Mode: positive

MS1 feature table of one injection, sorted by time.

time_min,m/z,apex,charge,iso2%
2.88,842.727,2.9e3,3,-
2.88,506.040,2.7e3,-,-
2.88,642.287,2.6e3,-,-
2.88,642.036,2.5e3,-,-
2.88,628.553,2.0e3,-,-
2.89,632.552,9.8e3,2,-
2.89,416.225,5.0e3,1,-
2.89,393.201,4.7e3,2,-
2.89,618.561,2.9e3,2,-
2.89,506.443,2.6e3,-,-
2.89,618.307,2.4e3,2,-
2.89,628.807,2.4e3,-,-
2.89,837.406,2.1e3,3,-
2.90,309.076,8.6e3,1,-
2.90,231.008,4.2e3,-,-
2.90,312.020,4.0e3,-,-
2.90,205.006,3.3e3,-,-
2.90,323.016,3.3e3,-,-
2.90,475.325,2.6e3,-,-
2.90,266.017,1.2e4,1,-
2.90,302.036,1.1e4,1,-
2.90,291.063,1.0e4,1,-
2.90,343.063,9.3e3,-,-
2.90,395.973,8.0e3,-,-
2.90,413.982,7.9e3,-,-
2.90,372.957,2.9e3,-,-
2.90,430.973,2.8e3,-,-
2.90,503.308,2.2e3,-,-
2.91,525.286,1.4e4,1,-
2.91,503.301,2.6e3,-,-
2.92,423.140,2.2e3,-,-
2.92,699.404,2.1e3,1,-
2.93,218.977,2.7e3,-,-
2.93,471.008,1.0e4,2,-
2.93,212.119,6.4e3,1,-
2.93,145.001,3.5e3,-,-
2.93,471.757,2.5e3,-,-
2.93,427.732,2.2e3,-,-
2.94,471.259,1.1e4,-,-
2.94,257.975,1.0e4,-,-
2.94,627.674,6.0e3,3,-
2.94,304.211,3.5e3,-,-
2.94,195.960,2.4e3,-,-
2.94,516.285,2.3e3,3,-
2.94,255.010,2.2e3,-,-
2.95,441.270,2.5e3,2,-
2.95,528.790,2.2e3,2,-
2.95,400.238,1.2e4,3,-
2.95,231.907,6.5e3,-,-
2.95,599.854,5.8e3,2,-
2.95,514.802,5.1e3,2,-
2.95,610.845,4.2e3,2,-
2.95,621.837,2.5e3,2,-
2.95,245.914,2.5e3,-,-
2.96,592.370,1.5e4,1,6
2.96,579.918,3.0e3,3,-
2.96,236.999,3.2e3,-,-
2.97,272.936,1.0e4,-,-
2.97,257.979,1.1e4,-,-
2.97,569.313,9.0e3,1,-
2.97,547.331,2.1e3,-,-
2.98,244.216,5.3e3,2,-
2.98,219.899,2.9e3,-,-
2.99,169.045,7.7e3,-,-
2.99,236.073,3.3e3,-,-
2.99,218.974,2.9e3,-,-
3.00,468.715,4.8e3,2,-
3.00,468.966,4.4e3,-,-
3.00,624.619,3.7e3,3,-
3.00,917.446,2.5e3,2,-
3.00,459.982,7.5e3,-,-
3.01,219.083,8.6e3,-,-
3.01,281.055,2.2e3,-,-
3.01,183.185,3.7e3,-,-
3.01,241.999,2.9e3,-,-
3.02,198.940,1.5e4,-,-
3.02,448.838,1.2e4,-,-
3.02,188.919,1.2e4,-,-
3.02,231.908,8.6e3,-,-
3.02,280.097,8.3e3,-,-
3.02,458.858,5.4e3,-,-
3.02,100.112,5.0e3,-,-
3.02,77.039,4.0e3,-,-
3.02,229.143,3.8e3,-,-
3.02,317.057,2.7e3,-,-
3.02,257.975,1.1e4,-,-
3.02,539.958,1.1e4,3,-
3.02,809.428,3.2e3,2,-
3.02,552.606,2.5e3,3,-
3.02,339.067,2.1e3,-,-
3.03,482.214,2.3e3,-,-
3.03,608.385,1.3e4,1,-
3.03,613.336,5.2e3,-,-
3.03,274.968,3.9e3,-,-
3.04,594.823,1.3e4,2,-
3.04,236.070,3.1e3,-,-
3.04,523.295,2.1e3,3,-
3.04,409.534,3.6e3,3,-
3.04,627.795,2.8e3,1,-
3.04,613.791,2.4e3,1,-
3.05,553.946,6.0e3,3,-
3.06,240.968,2.2e3,-,-
3.06,520.266,9.7e3,3,-
3.06,779.894,3.5e3,2,-
3.06,236.073,3.3e3,-,-
3.06,263.928,2.2e3,-,-
3.07,274.965,4.0e3,-,-
3.07,861.385,3.6e3,2,-
3.07,176.554,3.6e3,-,-
3.07,540.041,3.3e3,-,-
3.07,173.929,3.2e3,-,-
3.07,89.507,2.9e3,-,-
3.07,539.790,2.7e3,-,-
3.07,532.915,2.5e3,3,-
3.08,256.954,4.1e3,-,-
3.08,689.112,3.7e3,-,-
3.08,236.999,3.5e3,-,-
3.08,689.511,3.5e3,-,-
3.08,861.134,3.3e3,2,-
3.08,689.711,2.5e3,-,-
3.08,272.933,1.1e4,-,-
3.08,689.313,3.9e3,-,-
3.08,145.002,3.3e3,-,-
3.08,245.917,2.9e3,-,-
3.09,536.249,2.1e3,3,-
3.09,652.408,7.7e3,1,-
3.09,657.368,2.8e3,-,-
3.10,675.106,2.1e3,-,-
3.10,216.083,2.0e3,-,-
3.11,118.122,8.7e3,1,-
3.11,326.068,3.4e3,-,-
3.11,843.376,2.2e3,2,-
3.11,803.368,5.0e3,2,-
3.11,803.618,4.7e3,-,-
3.11,643.094,4.5e3,-,-
3.11,642.898,4.2e3,-,-
3.11,642.695,3.1e3,1,-
3.11,643.296,3.1e3,-,-
3.11,803.113,2.9e3,1,-
3.11,145.006,2.8e3,-,-
3.11,539.296,2.7e3,3,-
3.11,726.832,2.5e3,2,-
3.11,240.968,2.4e3,-,-
3.11,271.151,2.1e3,-,-
3.11,643.497,2.1e3,-,-
3.13,489.734,5.7e3,2,-
3.13,282.903,5.0e3,-,-
3.13,326.825,4.6e3,3,-
3.13,940.513,2.5e3,1,-
3.13,556.324,2.2e3,3,-
3.13,680.356,2.9e3,-,-
3.14,486.196,2.2e3,2,-
3.14,696.435,4.8e3,1,-
3.14,229.942,2.1e3,-,-
3.15,204.888,2.3e3,-,-
3.15,713.420,3.2e3,-,-
3.16,291.112,3.5e3,-,-
3.16,217.107,8.8e3,-,-
3.16,173.080,4.4e3,-,-
3.16,711.028,3.6e3,3,-
3.16,223.115,2.4e3,-,-
3.16,216.086,2.1e3,-,-
3.17,277.069,3.6e3,-,-
3.17,598.289,3.2e3,2,-
3.17,145.001,2.9e3,-,-
3.17,495.936,2.7e3,3,-
3.19,241.105,1.4e4,-,-
3.19,569.273,3.8e3,3,-
3.19,230.890,3.4e3,-,-
3.19,218.974,2.7e3,-,-
3.19,112.978,1.4e4,-,-
3.19,740.462,3.0e3,1,-
3.19,895.023,2.1e3,-,-
3.20,894.829,2.1e3,-,-
3.20,154.005,4.5e3,-,-
3.21,188.069,3.3e3,-,-
3.21,180.052,4.0e3,-,-
3.22,112.006,2.2e3,-,-
3.22,271.114,1.2e4,1,-
3.22,245.917,3.2e3,-,-
3.23,147.037,2.7e3,-,-
3.23,146.029,2.2e3,-,-
3.23,244.133,3.6e3,-,-
3.23,784.490,2.2e3,-,-
3.23,630.312,2.0e3,-,-
3.24,272.933,1.1e4,-,-
3.24,183.079,4.0e3,-,-
3.24,882.217,2.5e3,-,-
3.24,320.120,2.4e3,-,-
3.24,874.624,7.6e3,-,-
3.24,874.826,6.7e3,-,-
3.24,874.425,6.1e3,1,-
3.24,875.026,4.8e3,-,-
3.24,274.965,3.7e3,-,-
3.24,875.223,3.3e3,-,-
3.24,874.219,3.0e3,-,-
3.25,265.220,4.1e3,-,-
3.25,258.130,2.5e3,-,-
3.25,267.156,2.1e3,-,-
3.26,318.875,2.6e3,-,-
3.26,580.309,2.6e3,2,-
3.26,299.895,2.2e3,-,-
3.26,320.125,2.2e3,-,-
3.26,339.049,4.4e3,-,-
3.27,622.349,3.3e3,2,-
3.27,245.914,2.7e3,-,-
3.28,236.070,2.6e3,-,-
3.28,591.728,2.2e3,-,-
3.29,279.092,6.9e3,-,-
3.29,739.153,2.3e3,-,-
3.30,203.063,1.2e4,-,-
3.30,256.168,3.0e3,-,-
3.30,736.447,5.9e3,1,-
3.30,315.078,4.5e3,-,-
3.30,758.427,4.1e3,1,-
3.30,631.338,2.4e3,-,-
3.30,339.067,2.1e3,-,-
3.31,299.110,1.4e4,1,-
3.31,89.507,2.9e3,-,-
3.31,236.073,2.8e3,-,-
3.31,385.901,2.5e3,-,-
3.31,585.691,2.3e3,-,-
3.32,635.826,3.0e3,2,-
3.32,285.131,1.3e4,-,-
3.32,414.885,3.8e3,3,-
3.32,219.899,3.7e3,-,-
3.32,621.826,2.6e3,2,-
3.32,240.968,2.4e3,-,-
3.32,613.842,2.1e3,2,-
3.33,272.933,1.1e4,-,-
3.33,369.146,4.9e3,1,-
3.33,987.726,1.4e4,1,-
3.33,987.475,1.3e4,2,-
3.33,988.226,7.3e3,-,-
3.33,987.225,5.7e3,-,-
3.33,199.188,4.1e3,-,-
3.33,247.086,3.9e3,-,-
3.33,997.212,3.3e3,-,-
3.33,797.971,3.2e3,-,-
3.33,798.171,2.8e3,-,-
3.33,341.129,2.6e3,-,-
3.33,952.408,2.5e3,-,-
3.33,996.963,2.4e3,-,-
3.34,608.970,3.2e3,3,-
3.34,857.474,3.1e3,-,-
3.34,797.776,2.7e3,-,-
3.34,800.911,2.1e3,-,-
3.34,779.701,3.5e3,-,-
3.34,558.361,2.4e3,1,-
3.34,263.928,2.3e3,-,-
3.35,576.620,4.6e3,-,-
3.35,857.572,2.6e3,-,-
3.35,278.030,2.3e3,-,-
3.35,467.301,2.1e3,2,-
3.35,714.813,2.8e3,-,-
3.35,574.355,2.5e3,1,-
3.35,952.634,2.2e3,-,-
3.35,952.521,2.2e3,-,-
3.36,592.370,5.4e3,1,-
3.36,714.727,3.8e3,-,-
3.36,772.445,2.9e3,-,-
3.36,732.448,2.6e3,-,-
3.36,295.079,2.1e3,-,-
3.36,536.280,1.4e4,2,-
3.36,678.853,3.6e3,2,-
3.36,476.148,3.5e3,-,-
3.36,857.675,2.1e3,-,-
3.38,257.138,6.5e3,-,-
3.38,218.977,2.8e3,-,-
3.38,489.314,2.7e3,2,-
3.38,229.945,2.2e3,-,-
3.38,692.815,2.2e3,2,-
3.38,240.965,2.3e3,-,-
3.39,341.133,4.2e3,1,-
3.41,257.975,8.8e3,-,-
3.41,881.115,4.3e3,-,-
3.41,881.500,2.3e3,-,-
3.41,991.438,9.2e3,-,-
3.41,933.236,5.2e3,-,-
3.42,991.249,1.4e4,-,-
3.42,933.116,8.4e3,-,-
3.42,991.628,4.6e3,-,-
3.42,881.391,4.3e3,-,-
3.42,511.325,2.9e3,2,-
3.42,991.565,5.5e3,-,-
3.43,203.063,1.5e4,-,-
3.43,991.376,1.1e4,-,-
3.43,933.353,3.1e3,-,-
3.44,220.026,3.0e3,-,-
3.44,842.598,2.5e3,-,-
3.44,842.396,2.4e3,-,-
3.44,220.129,2.3e3,-,-
3.44,842.800,2.2e3,-,-
3.45,991.507,6.0e3,-,-
3.45,707.951,4.4e3,3,-
3.45,533.338,4.3e3,2,-
3.45,218.974,2.9e3,-,-
3.47,555.353,5.3e3,2,-
3.48,750.460,5.3e3,1,-
3.48,229.139,6.8e3,1,-
3.48,574.357,4.1e3,1,-
3.48,772.443,2.5e3,-,-
3.49,203.034,3.0e3,-,-
3.49,245.914,2.7e3,-,-
3.49,220.023,2.7e3,-,-
3.49,255.010,2.3e3,-,-
3.49,732.452,2.9e3,1,-
3.50,577.368,7.5e3,2,-
3.50,282.903,5.0e3,-,-
3.50,579.844,2.4e3,2,-
3.50,204.889,2.3e3,-,-
3.50,213.159,2.3e3,-,-
3.50,331.209,1.3e4,1,-
3.50,231.907,6.7e3,-,-
3.51,98.985,5.4e3,-,-
3.51,229.942,2.1e3,-,-
3.52,316.053,1.4e4,1,-
3.52,318.879,1.0e4,-,-
3.52,280.095,7.2e3,-,-
3.52,491.826,6.8e3,-,-
3.52,88.022,5.1e3,-,-
3.52,100.110,3.7e3,-,-
3.52,458.855,3.4e3,-,-
3.52,216.950,3.3e3,-,-
3.52,200.938,2.2e3,-,-
3.52,361.867,2.2e3,-,-
3.52,77.037,2.1e3,-,-
3.52,149.953,2.1e3,-,-
3.52,239.966,1.4e4,-,-
3.52,185.022,1.1e4,-,-
3.52,183.079,4.0e3,-,-
3.52,129.979,3.8e3,-,-
3.52,205.058,3.1e3,-,-
3.52,288.916,2.1e3,-,-
3.53,599.379,9.1e3,2,-
3.53,748.446,5.5e3,1,-
3.53,601.855,3.0e3,-,-
3.54,171.148,1.0e4,-,-
3.54,279.092,7.6e3,-,-
3.54,245.914,3.0e3,-,-
3.55,621.392,9.1e3,2,-
3.55,240.968,2.6e3,-,-
3.55,167.549,3.9e3,-,-
3.55,712.380,2.1e3,-,-
3.57,272.933,1.2e4,-,-
3.57,229.945,2.2e3,-,-
3.57,643.405,9.1e3,2,-
3.57,645.883,3.5e3,2,-
3.57,241.999,2.5e3,-,-
3.57,284.219,2.3e3,-,-
3.57,258.130,2.1e3,-,-
3.58,245.917,2.8e3,-,-
3.58,260.922,3.4e3,-,-
3.58,278.027,2.2e3,-,-
3.59,209.201,3.3e3,-,-
3.60,665.417,1.0e4,2,-
3.60,667.897,3.1e3,2,-
3.60,449.623,3.1e3,3,-
3.60,218.977,2.5e3,-,-
3.60,695.885,3.0e3,2,-
3.60,566.330,2.2e3,-,-
3.61,236.999,3.6e3,-,-
3.62,687.431,1.1e4,2,-
3.62,464.634,3.5e3,-,-
3.62,689.911,3.4e3,2,-
3.62,458.624,2.6e3,3,-
3.62,465.949,2.2e3,3,-
3.62,118.064,8.4e3,-,-
3.62,236.168,7.6e3,1,-
3.62,199.130,7.2e3,-,-
3.62,295.049,6.6e3,-,-
3.62,720.453,6.5e3,1,-
3.63,430.328,2.5e3,-,-
3.63,229.139,2.7e3,-,-
3.64,646.575,1.0e4,2,-
3.64,709.446,9.4e3,2,-
3.64,646.324,7.2e3,2,-
3.64,732.454,6.3e3,1,-
3.64,478.974,5.0e3,3,-
3.64,861.424,3.6e3,3,-
3.64,238.178,3.3e3,-,-
3.64,711.923,3.1e3,2,-
3.64,473.299,2.8e3,3,-
3.64,576.372,2.1e3,1,-
3.64,272.936,1.1e4,-,-
3.64,312.151,3.7e3,-,-
3.64,480.625,2.6e3,3,-
3.65,736.404,2.5e3,2,-
3.65,495.301,3.8e3,3,-
3.66,731.458,8.7e3,2,-
3.66,493.652,6.4e3,3,-
3.66,487.972,2.7e3,-,-
3.66,118.122,8.6e3,-,-
3.66,733.932,2.7e3,2,-
3.67,231.907,6.9e3,-,-
3.67,574.358,6.3e3,-,-
3.67,508.327,6.7e3,3,-
3.67,509.977,3.6e3,3,-
3.67,502.652,2.7e3,3,-
3.67,125.037,2.6e3,-,-
